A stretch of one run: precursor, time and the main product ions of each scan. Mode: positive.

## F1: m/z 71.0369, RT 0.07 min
55.0548 (11), 56.9653 (100), 57.0578 (4), 58.5051 (3), 60.9581 (6), 67.5102 (21)

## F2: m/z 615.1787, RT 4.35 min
70.0658 (5), 86.0971 (4), 497.1606 (4), 556.1664 (15), 557.1797 (5), 615.1787 (100)

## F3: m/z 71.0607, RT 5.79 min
53.0029 (3), 53.0393 (5), 54.0343 (53), 55.0183 (34), 55.0422 (19), 55.0547 (100), 56.0500 (13), 57.0578 (33), 68.0502 (3), 71.0607 (89)

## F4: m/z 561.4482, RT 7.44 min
71.0864 (2), 73.9374 (1), 87.0924 (2), 183.8846 (2), 230.2745 (2), 311.2659 (2), 561.4497 (100)

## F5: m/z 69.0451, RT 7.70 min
68.0498 (14), 69.0450 (100)

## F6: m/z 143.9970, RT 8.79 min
62.9295 (6), 84.9598 (79), 90.9478 (4), 97.0075 (8), 99.0440 (15), 100.1120 (15), 102.9703 (28), 103.9555 (5), 114.9655 (4), 116.9721 (14), 120.0236 (9), 120.9809 (20), 121.9663 (55), 122.0194 (100)

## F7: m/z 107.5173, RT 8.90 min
67.0550 (3), 67.9352 (17), 72.9379 (4), 77.0018 (2), 79.0544 (4), 85.0070 (4), 86.0064 (100), 88.0043 (5), 90.9485 (3), 95.0116 (22), 97.0092 (13)

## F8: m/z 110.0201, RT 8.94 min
70.9420 (2), 72.9373 (2), 77.9988 (4), 86.0064 (3), 87.0041 (100), 88.0041 (7), 96.0093 (17), 97.0095 (8)

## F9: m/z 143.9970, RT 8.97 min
62.9294 (6), 72.9374 (4), 84.9598 (79), 97.0076 (8), 99.0440 (12), 100.1120 (15), 102.9703 (26), 113.9637 (4), 116.9720 (12), 118.9674 (3), 120.0237 (8), 120.9809 (20), 121.9662 (39), 122.0193 (100)

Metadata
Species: Mus musculus
MS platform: Q-Exactive
Preparation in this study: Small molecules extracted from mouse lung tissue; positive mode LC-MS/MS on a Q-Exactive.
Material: lung tissue
Latitude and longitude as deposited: 32.84 N, 117.26 W
Genotype: LDLR knockout
Time: 4 weeks
Setting: On counter
Medium: high-fat diet
Method: positive mode LC-MS/MS, Q-Exactive
Treatment: air control
Study: Mouse Lung Tissue Extract
